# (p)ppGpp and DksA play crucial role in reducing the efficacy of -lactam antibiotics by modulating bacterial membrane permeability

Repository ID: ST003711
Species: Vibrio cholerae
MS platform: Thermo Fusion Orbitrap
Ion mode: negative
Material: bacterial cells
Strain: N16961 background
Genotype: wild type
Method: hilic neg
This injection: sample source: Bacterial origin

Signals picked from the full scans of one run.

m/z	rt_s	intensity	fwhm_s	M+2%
212.9209	35	5.0e3	21	-
620.4425	37	6.1e3	23	-
178.9429	39	5.5e3	23	-
257.2399	39	5.4e3	37	-
772.3008	39	5.1e3	28	-
88.0402	40	5.9e3	16	-
596.4812	40	5.1e3	16	-
838.2468	40	5.1e3	43	-
102.0639	40	4.9e3	37	-
994.1008	42	5.4e3	23	-
670.4146	42	5.0e3	39	-
746.3441	44	5.8e3	27	-
334.7835	44	5.7e3	44	-
462.5908	44	5.0e3	11	-
243.0063	44	5.0e3	14	-
169.8771	46	7.9e3	21	-
490.5912	46	7.5e3	43	-
136.8630	46	7.4e3	7	-
165.0224	46	6.4e3	14	-
125.0355	46	5.4e3	28	-
416.6587	46	5.0e3	43	-
177.9030	47	5.7e3	28	-
270.8798	47	5.2e3	32	-
563.2296	49	3.7e4	7	-
117.9285	49	1.7e4	9	-
115.9206	49	1.2e4	11	-
118.9181	49	9.3e3	12	-
194.9059	49	6.5e3	14	-
257.8193	51	3.4e4	7	-
255.8222	51	3.2e4	7	-
399.1169	53	4.1e4	5	-
489.2775	53	3.7e4	7	-
661.4394	53	3.7e4	7	-
307.1952	53	3.6e4	7	-
391.1563	53	3.1e4	5	-
433.2149	53	1.5e4	7	-
155.8655	53	1.5e4	9	-
327.1641	53	1.4e4	9	-
730.5033	55	5.0e4	7	-
279.1638	55	4.9e4	7	-
367.2312	55	4.3e4	7	-
249.1497	55	3.0e4	7	-
689.4771	55	2.6e4	7	-
756.5193	55	1.9e4	7	-
403.1183	55	8.7e3	7	-
404.2191	56	2.2e4	7	-
295.1374	56	1.6e4	7	-
513.3102	56	1.6e4	7	-
705.4722	58	3.6e4	7	-
118.9924	58	3.2e4	7	-
743.4879	58	2.7e4	7	-
843.4801	58	1.7e4	7	-
817.4644	60	4.6e4	9	-
731.4868	60	4.4e4	7	-
689.4403	60	4.1e4	7	-
761.4979	60	2.7e4	7	-
787.5496	60	6.4e3	7	-
327.2542	62	3.4e4	7	-
91.0219	63	4.2e4	7	-
195.1390	63	3.9e4	9	-
299.0265	63	2.0e4	11	-
257.2122	63	1.6e4	11	-
339.2541	63	1.5e4	7	-
135.8946	65	5.2e4	16	-
627.5208	65	4.8e4	11	-
529.2807	65	4.2e4	7	-
788.4749	65	4.1e4	11	-
253.1813	65	3.3e4	12	-
467.2441	65	3.0e4	12	-
315.2541	65	2.2e4	12	-
298.0467	65	1.9e4	7	-
625.5056	65	1.6e4	18	-
224.0281	67	4.1e4	11	-
565.2212	67	4.0e4	5	-
166.0508	67	3.9e4	12	-
225.0252	67	3.0e4	11	-
672.4554	67	2.4e4	18	-
132.9000	67	2.2e4	18	-
589.2654	69	4.0e4	7	-
110.8988	69	3.5e4	11	-
313.2387	69	2.7e4	14	-
384.3124	69	2.7e4	7	-
193.0870	69	1.5e4	9	-
167.0363	70	4.3e4	12	-
531.2603	70	3.7e4	7	-
315.1451	70	1.8e4	9	-
177.0920	70	1.7e4	11	-
199.8050	72	5.3e4	11	-
699.4794	72	2.1e4	14	-
545.2395	72	1.6e4	7	-
150.0018	72	1.2e4	32	-
373.1871	72	1.2e4	11	-
327.1451	72	9.5e3	11	-
301.1294	72	7.7e3	9	-
185.0819	74	3.6e4	9	-
772.5143	74	3.4e4	7	-
700.4884	74	3.1e4	20	-
317.1608	74	3.0e4	7	-
113.0606	74	2.8e4	11	-
305.1607	74	2.7e4	7	-
129.0192	74	2.6e4	7	-
146.0246	74	2.6e4	7	-
213.0172	74	2.1e4	7	-
141.0920	74	2.0e4	9	-
285.2074	74	2.0e4	9	-
136.0403	74	1.8e4	9	-
201.1132	74	1.7e4	7	-
347.2077	74	1.6e4	7	-
241.1446	74	1.3e4	9	-
299.1502	74	1.3e4	11	-
329.1607	74	1.2e4	11	-
114.0195	74	7.0e3	35	-
97.0657	74	6.9e3	12	-
177.0557	76	4.1e4	7	-
812.4863	76	3.8e4	14	-
199.1340	76	2.9e4	9	-
744.5561	76	2.6e4	7	-
185.1183	76	2.5e4	9	-
289.1659	76	2.2e4	9	-
375.2028	76	1.9e4	9	-
227.1290	76	1.9e4	11	-
259.1551	76	1.9e4	9	-
331.1764	76	1.7e4	12	-
243.1239	76	1.7e4	9	-
159.0661	76	1.6e4	12	-
257.1396	76	1.4e4	14	-
303.1815	76	9.0e3	7	-
345.1920	76	8.9e3	12	-
333.1557	76	8.5e3	7	-
111.0450	76	7.6e3	27	-
702.5085	78	4.6e4	9	-
145.0869	78	4.5e4	5	-
159.1025	78	3.3e4	9	-
678.4727	78	3.1e4	7	-
730.5034	78	3.0e4	7	-
674.4772	78	2.8e4	9	-
283.1189	78	2.6e4	9	-
702.4722	78	2.6e4	7	-
215.0925	78	2.3e4	11	-
632.4304	78	2.2e4	7	-
343.1400	78	2.1e4	7	-
173.1183	78	1.9e4	9	-
329.2335	78	1.6e4	7	-
273.1346	78	1.5e4	9	-
127.0763	78	1.4e4	14	-
744.4816	78	1.3e4	9	-
229.1082	78	1.3e4	7	-
692.5161	78	1.2e4	7	-
732.5196	78	1.2e4	7	-
245.1395	78	1.2e4	7	-
259.1188	78	1.1e4	9	-
201.0769	78	1.1e4	11	-
213.1133	78	1.0e4	12	-
431.2287	78	1.0e4	7	-
315.1815	78	9.8e3	9	-
197.0820	78	8.9e3	9	-
141.0556	78	8.1e3	21	-
157.0869	79	4.9e4	11	-
649.5531	79	4.6e4	9	-
488.2549	79	3.2e4	5	-
313.1294	79	2.8e4	11	-
550.2557	79	2.8e4	7	-
243.1603	79	2.6e4	7	-
676.4566	79	2.6e4	7	-
172.0403	79	2.2e4	7	-
171.0661	79	2.1e4	14	-
199.0976	79	1.9e4	11	-
199.0724	79	1.9e4	7	-
261.1345	79	1.9e4	7	-
468.2370	79	1.9e4	5	-
187.0976	79	1.7e4	14	-
74.0245	79	1.1e4	21	-
217.1082	79	1.0e4	9	-
173.0818	79	9.7e3	11	-
287.1501	79	8.9e3	9	-
676.4933	79	7.8e3	7	-
339.2001	81	5.3e4	7	-
511.3502	81	4.0e4	5	-
224.1657	81	3.8e4	7	-
623.5375	81	3.5e4	11	-
245.0603	81	3.2e4	7	-
575.2871	81	2.3e4	7	-
157.0505	81	1.6e4	16	-
760.4535	81	1.2e4	11	-
770.4962	81	1.0e4	11	-
85.0293	81	9.7e3	34	-
139.9754	81	7.3e3	20	-
762.4252	83	5.2e4	9	37
649.7135	83	4.2e4	9	-
232.9755	83	4.1e4	18	-
614.2734	83	3.9e4	9	-
691.5123	83	3.0e4	11	-
99.0450	83	2.9e4	21	-
513.6654	83	2.6e4	7	-
627.2813	83	2.0e4	7	-
788.4411	83	1.9e4	11	-
314.2088	83	1.5e4	7	-
328.2245	83	1.4e4	9	-
158.0822	83	1.4e4	14	-
736.4099	83	1.3e4	9	-
